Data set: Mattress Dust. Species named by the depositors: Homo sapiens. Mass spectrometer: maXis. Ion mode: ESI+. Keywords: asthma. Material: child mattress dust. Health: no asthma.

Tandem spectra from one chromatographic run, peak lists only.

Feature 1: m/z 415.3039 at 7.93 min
415.3018  100
295.2614  42
296.2656  12
413.1920  12
283.2608  9
310.3080  4

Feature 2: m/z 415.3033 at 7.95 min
415.3032  100
295.2625  51
413.1950  15
296.2626  8
283.2671  6
142.9393  6
310.3084  6

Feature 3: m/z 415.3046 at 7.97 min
415.3035  100
295.2619  25
413.1937  13
296.2640  6
147.0404  4
310.3115  3

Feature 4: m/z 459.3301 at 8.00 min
459.3286  100
457.2233  42
142.9371  12
433.1938  8
377.2632  7
379.1661  5
451.1926  5
397.1683  4

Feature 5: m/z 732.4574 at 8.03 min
732.4581  100
133.0848  8
333.1860  6
385.2545  5
144.0774  5
232.1281  4
649.4534  4
729.4734  4
221.1355  4

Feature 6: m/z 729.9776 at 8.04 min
221.1380  100
177.1113  98
133.0847  93
727.4701  86
378.2267  68
333.1842  56
728.4635  51
166.0874  49
377.2131  43
217.0998  42
210.1118  42

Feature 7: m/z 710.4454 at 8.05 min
710.4415  100
133.0862  4
177.1100  4
144.0753  4
708.4445  3
333.1905  3
707.4393  2
221.1384  2
377.2175  2
289.1648  2
166.0880  2
347.1679  2

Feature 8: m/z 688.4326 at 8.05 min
688.4317  100
144.0765  5
166.0914  3
133.0864  3
685.4156  2
333.1841  2
177.1109  2
377.2100  2
686.4463  2
188.1017  1
686.9092  1
289.1635  1
685.9328  1
686.3998  1
221.1395  1
376.2001  1
117.0899  1
419.2236  1

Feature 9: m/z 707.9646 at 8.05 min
144.0756  100
166.0879  93
333.1874  68
133.0855  63
177.1127  56
377.2099  41
289.1619  41
375.1975  40
155.0995  40
178.1135  38
523.2795  38

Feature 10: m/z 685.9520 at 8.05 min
177.1129  100
144.0770  79
133.0847  59
333.1867  58
683.4370  55
166.0887  54
377.2120  41
684.4453  32
221.1365  28
272.1979  27
210.1131  26
188.1031  25
421.2389  24
375.1988  23
199.0908  22
213.2185  20
463.2554  19
331.1755  19
289.1624  18
254.1467  18
309.1837  18
419.2228  18

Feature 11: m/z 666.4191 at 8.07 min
666.4183  100
144.0773  3
333.1895  3
177.1117  2
289.1597  2
133.0868  2
664.4139  2
166.0905  1
663.4092  1
663.9114  1
377.2135  1
419.2309  1
375.2000  1
188.1021  1
385.2559  1
221.1396  1
117.0898  1
657.3757  1
421.2397  1
243.1229  1
378.2240  1

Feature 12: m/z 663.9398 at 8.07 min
133.0858  100
177.1116  92
144.0756  84
188.1048  68
377.2173  51
333.1875  49
289.1647  47
166.0895  36
378.2175  28
221.1401  25
657.3589  23
210.1161  22
331.1715  21
213.2210  18
117.0919  17
385.2642  16
287.1471  16
375.2013  15
399.2742  15
419.2315  15
349.1902  14
265.1676  14

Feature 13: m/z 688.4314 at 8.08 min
688.4316  100
177.1112  7
685.4241  4
166.0900  4
144.0774  3
133.0860  3
333.1897  3
334.1867  2
377.2100  2
289.1632  2
644.9067  2
644.3981  2
419.2294  2

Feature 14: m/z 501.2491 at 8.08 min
501.2485  100
433.1939  10
142.9379  10
379.1671  7
397.1729  7
381.2970  6
415.1837  6
421.2878  6
451.2079  5
434.1956  3
416.1884  3
283.2620  2
452.1973  2
144.9345  2
397.2970  1
333.2342  1
382.2986  1
456.2094  1
319.1382  1
380.1673  1
399.1646  1
422.3032  1

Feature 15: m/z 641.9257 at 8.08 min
177.1124  100
133.0863  85
144.0754  80
333.1908  70
166.0892  66
188.1030  64
639.4078  58
377.2162  47
289.1622  32
210.1153  30
640.4144  30
385.2560  28
221.1382  28
232.1252  24
272.1967  23
419.2284  23
393.2097  22
463.2522  21
331.1715  21
399.2756  19
287.1463  17

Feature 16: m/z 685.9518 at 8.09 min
683.4343  100
684.4355  38
144.0745  12
133.0861  11
377.2094  11
177.1096  9
630.3719  9
290.1680  8
213.2135  8
188.1013  8

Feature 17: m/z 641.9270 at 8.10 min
133.0849  100
639.4083  95
177.1121  81
333.1893  75
144.0774  73
377.2142  67
188.1006  61
640.4098  55
166.0896  52
289.1613  37
221.1397  28
375.1960  25
265.1637  21
613.3406  21
378.2177  20
272.2006  19
385.2520  18
463.2423  17
210.1157  16
331.1711  16
399.2672  15
421.2397  15

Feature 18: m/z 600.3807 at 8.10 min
600.3803  100
133.0858  3
333.1875  2
177.1121  2
597.3717  2
597.8707  2
289.1620  1
144.0763  1
377.2176  1
166.0896  1
598.3745  1
419.2295  1
221.1380  1
188.1033  1

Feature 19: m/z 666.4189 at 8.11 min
666.4202  100
622.3986  6
333.1842  6
600.8756  6
600.3692  6
144.0767  5
133.0858  5
177.1105  5
622.8947  5
601.3752  5
188.1052  5
663.8985  4
608.8655  4

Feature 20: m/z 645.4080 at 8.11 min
645.4052  100
144.0754  6
600.3678  5
642.4004  4
289.1682  4
177.1133  4
333.1926  4
166.0943  4
641.8932  3
334.1916  3
331.1753  3
608.3651  3
642.8820  2
133.0850  2

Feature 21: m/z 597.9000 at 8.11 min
133.0858  100
333.1878  90
144.0757  79
177.1119  78
166.0894  65
595.3828  55
377.2170  51
289.1629  49
188.1010  39
334.1932  26
419.2271  25
385.2568  22
375.2045  21
596.3820  21
221.1398  20
421.2412  17
169.1946  17
399.2726  15
331.1725  14

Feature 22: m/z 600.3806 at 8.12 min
600.3791  100
597.8719  2
597.3704  2
177.1120  1
333.1888  1
133.0856  1
377.2142  1
598.3723  1
144.0756  1
289.1615  1
166.0892  1

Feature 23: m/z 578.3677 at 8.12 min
578.3662  100
575.8550  3
133.0850  2
177.1117  2
333.1882  1
575.3536  1
576.3617  1
144.0762  1
289.1609  1
377.2151  1
221.1365  1
166.0902  1

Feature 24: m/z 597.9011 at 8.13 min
595.3815  100
133.0843  82
333.1880  82
177.1116  70
377.2149  59
144.0752  58
596.3842  46
188.1015  44
289.1616  41
166.0889  39
221.1385  26
575.3487  23
375.2018  20
419.2240  20
331.1667  15
429.2805  15
463.2434  15
507.2736  14

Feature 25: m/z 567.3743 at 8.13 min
333.1887  100
133.0859  91
177.1110  76
377.2132  72
289.1611  63
166.0884  44
144.0756  43
334.1899  21
375.1960  20
419.2253  20
188.1015  19
221.1368  18
385.2560  18
463.2558  16
421.2430  14
378.2165  14
399.2704  14
199.0934  12
331.1736  11
134.0891  11
290.1658  11

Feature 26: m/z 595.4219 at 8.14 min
133.0855  100
177.1105  54
144.0771  51
166.0896  45
333.1891  36
377.2169  31
289.1630  27
334.1921  23
188.1024  23
419.2235  22
221.1384  20
375.2010  18
443.2899  16
421.2372  15
399.2689  13
349.1858  12
371.2401  12
200.1003  11
117.0903  11
469.2447  10
509.2620  10

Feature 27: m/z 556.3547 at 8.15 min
556.3521  100
553.8420  4
553.3424  3
133.0854  2
554.3436  2
333.1869  2
177.1100  2
144.0758  1
289.1621  1
166.0887  1
377.2126  1
221.1349  1
419.2259  1

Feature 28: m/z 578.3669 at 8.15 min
578.3642  100
575.8539  2
575.3533  2
177.1119  1
576.3559  1
333.1862  1
144.0754  1
133.0854  1
166.0880  1
377.2153  1

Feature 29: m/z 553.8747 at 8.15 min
133.0854  100
551.3547  88
333.1863  73
177.1107  72
144.0758  61
377.2129  56
289.1625  52
166.0880  49
552.3572  27
419.2231  24
385.2549  23
277.0936  22
233.0706  20
221.1361  18
331.1722  17
531.3293  17
375.1979  16
463.2526  15
134.0867  14
188.1017  14
334.1916  14

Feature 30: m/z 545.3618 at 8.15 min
333.1873  100
133.0855  75
177.1109  64
289.1609  46
377.2138  41
144.0747  41
419.2243  22
221.1373  20
331.1691  17
166.0884  17
334.1891  17
375.1979  16
421.2386  15
399.2693  14
117.0901  12
385.2556  12
429.2799  11
420.2234  10
378.2182  10
199.0923  9
371.2354  9
463.2504  9

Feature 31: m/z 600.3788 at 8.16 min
600.3749  100
597.8634  5
166.0879  4
534.3319  3
377.2117  3
597.3665  3
188.1011  3
598.3671  3
133.0817  3
144.0763  3
131.0653  2
399.2812  2
542.3196  2
333.1846  2
177.1102  2
598.8696  2

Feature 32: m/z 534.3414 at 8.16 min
534.3388  100
531.8290  4
531.3270  3
133.0854  2
532.3313  2
177.1111  1
333.1868  1
144.0753  1
166.0882  1
377.2137  1
532.8272  1
289.1627  1
509.8143  1
385.2513  1

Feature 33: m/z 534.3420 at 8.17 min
534.3401  100
531.8314  5
531.3289  3
532.3298  2
333.1866  2
133.0854  2
144.0763  1
177.1118  1
289.1609  1
377.2133  1
532.8335  1
221.1375  1
233.0698  1

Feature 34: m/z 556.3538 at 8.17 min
556.3514  100
553.8447  4
553.3447  2
554.3461  2
177.1129  1
333.1855  1
133.0850  1
144.0753  1
377.2178  1
166.0895  1
289.1594  1

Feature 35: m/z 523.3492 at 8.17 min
333.1872  100
133.0851  82
443.3308  61
377.2137  61
177.1124  56
289.1608  46
375.1987  31
144.0751  29
334.1924  20
419.2226  19
444.3373  16
399.2761  15
421.2405  15
221.1376  14
166.0876  14
378.2163  13
331.1721  13
463.2531  12
385.2562  11
117.0913  8
507.2784  8

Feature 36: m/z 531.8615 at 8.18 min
133.0853  100
177.1114  94
333.1885  81
377.2149  67
289.1599  61
144.0755  60
166.0897  57
233.0709  40
221.1355  33
277.0932  32
188.1030  30
419.2245  25
385.2570  21
102.0665  20
375.1976  19
525.2864  18
509.8187  18
331.1728  17
509.3140  17

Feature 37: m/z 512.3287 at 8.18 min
512.3262  100
509.8178  6
509.3165  5
133.0857  3
510.3197  2
177.1101  2
333.1890  1
377.2133  1
144.0742  1
289.1615  1
233.0690  1
510.8169  1
166.0884  1
221.1384  1
421.2353  1
419.2227  1
375.1976  1

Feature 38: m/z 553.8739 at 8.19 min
551.3554  100
552.3585  53
133.0858  17
333.1855  13
144.0762  13
177.1100  12
188.1021  6
475.2712  6
377.2148  6
189.0407  6
419.2259  5
233.0682  5
498.2855  4
421.2386  4

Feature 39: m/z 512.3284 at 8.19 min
512.3278  100
509.8190  7
509.3173  5
133.0858  3
177.1123  2
510.3213  2
333.1897  2
144.0760  1
289.1671  1
377.2157  1
510.8211  1
233.0689  1
221.1373  1
375.1978  1
277.0977  1
166.0883  1
487.3039  1
419.2292  1
487.8077  1
196.0854  1
178.1138  1
251.0837  1

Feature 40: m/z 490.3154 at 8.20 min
490.3151  100
487.8066  10
487.3051  9
488.3083  4
133.0854  3
177.1120  3
333.1901  2
488.8058  2
233.0697  1
289.1637  1
144.0754  1
277.0974  1
102.0666  1
465.2921  1
377.2161  1
419.2265  1
481.2621  1
189.0422  1
465.7922  1
262.1234  1
221.1377  1
321.1232  1

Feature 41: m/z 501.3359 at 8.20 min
333.1888  100
377.2175  67
133.0858  67
177.1116  61
289.1619  48
144.0754  32
419.2248  25
221.1379  18
334.1921  16
166.0870  16
421.2392  16
375.1986  16
463.2561  13
102.0680  12
378.2200  12
399.2722  12
290.1642  11
385.2572  10
331.1783  10
188.1015  9
481.2607  9
371.2405  9

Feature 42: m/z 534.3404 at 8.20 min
534.3402  100
531.8326  5
531.3334  3
532.3319  3
133.0851  3
377.2138  3
177.1107  2
144.0761  2
233.0701  1
188.1013  1
532.8207  1
420.2349  1
510.3338  1
419.2182  1
221.1434  1
509.8132  1
378.2074  1
169.1985  1
240.1135  1
334.2035  1
399.2596  1
166.0916  1

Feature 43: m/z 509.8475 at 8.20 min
507.3301  100
508.3339  41
177.1122  40
144.0764  38
133.0852  32
333.1896  31
233.0696  30
377.2164  24
487.3058  20
289.1632  17
166.0888  14
277.0961  14
375.2057  13
251.0782  11
218.0963  10
419.2253  10
240.1108  10
487.8046  10
221.1384  10
287.1459  9
399.2753  9
385.2568  8

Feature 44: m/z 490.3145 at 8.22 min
490.3136  100
487.8065  9
487.3024  8
488.3069  4
133.0849  2
333.1913  2
177.1114  2
488.8061  2
289.1621  1
144.0766  1
277.0949  1
233.0678  1
377.2123  1
189.0433  1
465.7933  1
419.2246  1
465.2938  1
375.2006  1
401.2496  1
166.0889  1
287.1454  1
234.0712  1

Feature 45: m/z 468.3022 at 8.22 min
468.2998  100
465.7912  13
465.2897  10
466.2941  5
133.0851  3
466.7958  2
177.1125  2
233.0709  2
333.1886  2
189.0431  2
443.2769  1
102.0672  1
377.2147  1
289.1628  1
277.0946  1
145.0170  1
207.0534  1
443.7736  1
321.1236  1
251.0811  1
166.0898  1
262.1247  1

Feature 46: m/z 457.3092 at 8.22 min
333.1886  100
289.1613  72
133.0856  67
377.2161  56
177.1117  54
419.2247  39
144.0753  32
375.1965  31
331.1728  20
334.1915  18
378.2178  16
399.2696  15
385.2554  14
166.0877  12
421.2429  11
290.1638  11
221.1370  10
413.2854  10
437.2341  9
443.3004  9
287.1412  8
117.0899  8

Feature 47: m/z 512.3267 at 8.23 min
512.3253  100
509.8160  7
509.3216  7
377.2159  4
333.1963  3
133.0859  3
510.3281  3
277.1045  2
196.0839  2
177.1113  2
146.0918  2
233.0708  2
218.1060  2
199.0970  2
144.0756  2
465.3010  1

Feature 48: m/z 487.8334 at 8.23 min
177.1107  100
133.0857  83
465.2899  73
144.0763  72
233.0695  62
289.1590  54
333.1886  47
145.0153  46
251.0772  42
189.0443  39
262.1214  37
221.1362  35
334.1878  35
218.1020  32
196.0828  31
277.0929  30
419.2243  30
463.2450  30
166.0867  29
240.1137  29
163.0298  28
481.2637  26

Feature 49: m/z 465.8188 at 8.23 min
463.3040  100
233.0699  57
443.2761  56
133.0852  49
464.3058  47
277.0962  46
189.0427  34
333.1900  31
443.7771  26
177.1125  26
377.2168  24
207.0528  22
251.0808  22
289.1609  22
144.0770  21
321.1236  21
145.0156  19
419.2267  18
303.1123  16
262.1279  14
218.0981  14
453.2012  12

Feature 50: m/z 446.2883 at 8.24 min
446.2848  100
443.7773  23
443.2740  16
444.2780  8
233.0688  7
133.0850  4
145.0163  4
277.0947  4
189.0437  3
177.1128  3
421.7687  3
444.7777  3
251.0779  2
207.0537  2
333.1890  2
421.2581  2
321.1207  2
422.2661  2
205.0890  1
437.2357  1
234.0739  1
259.0854  1

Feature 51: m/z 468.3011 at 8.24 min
468.2976  100
465.7898  15
465.2879  13
466.2944  6
233.0672  3
133.0845  3
189.0452  3
466.7942  3
277.0933  2
177.1105  2
443.7798  2
251.0791  2
443.2711  2
207.0544  2
102.0671  2
145.0151  1
377.2128  1
161.0622  1
278.0912  1
331.1733  1
333.1886  1
196.0833  1

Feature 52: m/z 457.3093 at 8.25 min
333.1852  100
133.0844  92
177.1114  75
289.1600  60
377.2133  56
144.0766  46
419.2236  43
375.1988  36
399.2692  34
334.1931  29
420.2345  25
421.2422  23
331.1694  23
378.2151  20
102.0649  20
437.2360  18
413.2806  18
124.0774  17
166.0855  16
134.0881  16
117.0914  16
261.1194  16

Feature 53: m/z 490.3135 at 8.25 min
490.3103  100
487.8016  35
487.3035  16
487.3572  11
133.0840  10
488.3061  8
488.3607  7
177.1107  7
377.2090  6
465.2833  4
196.0831  3
233.0683  3

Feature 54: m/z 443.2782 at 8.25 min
443.2760  100
277.0939  11
233.0683  10
421.2617  8
189.0428  7
207.0521  6
251.0801  5
421.7645  4
333.1892  4
321.1210  3
144.0802  3
240.1126  3
303.1154  3
365.1488  3
262.1242  3
422.2650  3
377.2172  2
196.0837  2
177.1111  2
205.0894  2
259.0854  2
163.0261  2

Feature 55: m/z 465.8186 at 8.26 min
463.3007  100
464.3074  72
277.0926  20
240.1108  19
233.0678  17
443.7739  15
321.1206  14
133.0852  13
444.2713  13
443.2762  12
218.0964  10
189.0445  10
177.1112  8
207.0552  8
337.1594  8
155.0678  8
144.0754  7
251.0754  7
377.2110  7
196.0842  6
174.0688  6
289.1635  6

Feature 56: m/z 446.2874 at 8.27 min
446.2834  100
443.7728  24
443.2740  16
444.2744  10
283.2594  9
444.7762  8
233.0682  7
133.0852  6
189.0448  5
234.0707  5
277.0935  5
421.7666  5
251.0772  5
443.3280  4
177.1107  4
207.0539  4
144.0737  3
444.3356  3
321.1219  3
145.0159  3
284.2642  3
259.0785  3

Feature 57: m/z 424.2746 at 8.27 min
421.7642  100
424.2698  91
422.2636  43
421.2626  41
233.0661  37
251.0797  18
422.7690  18
399.7508  12
277.0934  11
207.0510  10
133.0832  10
321.1184  9
189.0414  9
399.2463  9
145.0146  8
309.2787  8
278.0968  7
252.0806  6
177.1091  6
400.2511  6
409.1682  5
161.0639  5

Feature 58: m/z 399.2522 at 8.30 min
399.2487  100
233.0684  19
277.0956  16
377.2341  15
189.0418  13
251.0789  11
207.0523  11
283.2630  7
377.7373  6
161.0640  6
183.0766  6
321.1203  6
310.3080  5
218.0951  5
145.0158  5
227.1028  4
271.1269  4
163.0275  4
293.1402  4
365.1468  4
259.0827  3
303.1106  3

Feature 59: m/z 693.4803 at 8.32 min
693.4828  100
355.2241  1

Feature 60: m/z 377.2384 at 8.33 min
377.2376  100
233.0684  24
277.0975  22
355.2242  18
207.0544  16
189.0429  16
321.1230  13
161.0612  13
251.0795  11
365.1507  8
145.0167  7
163.0285  7
183.0777  6
333.2117  6
227.1033  6
355.7264  6
205.0888  5
331.2242  4
234.0739  4
356.2330  4
375.2445  4
311.1979  4

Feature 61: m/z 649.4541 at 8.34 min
649.4567  100
333.2085  1

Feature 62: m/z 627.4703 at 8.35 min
133.0861  100
177.1117  63
169.1942  25
221.1380  17
257.2470  14
117.0908  12
333.2117  12
213.2199  10
178.1126  10
134.0898  8
333.7129  7
301.2755  6
170.1995  6
161.1185  6
175.0955  6
265.1617  5
239.1423  5
459.2780  4

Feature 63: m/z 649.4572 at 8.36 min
649.4532  100
333.2089  1
333.7106  1
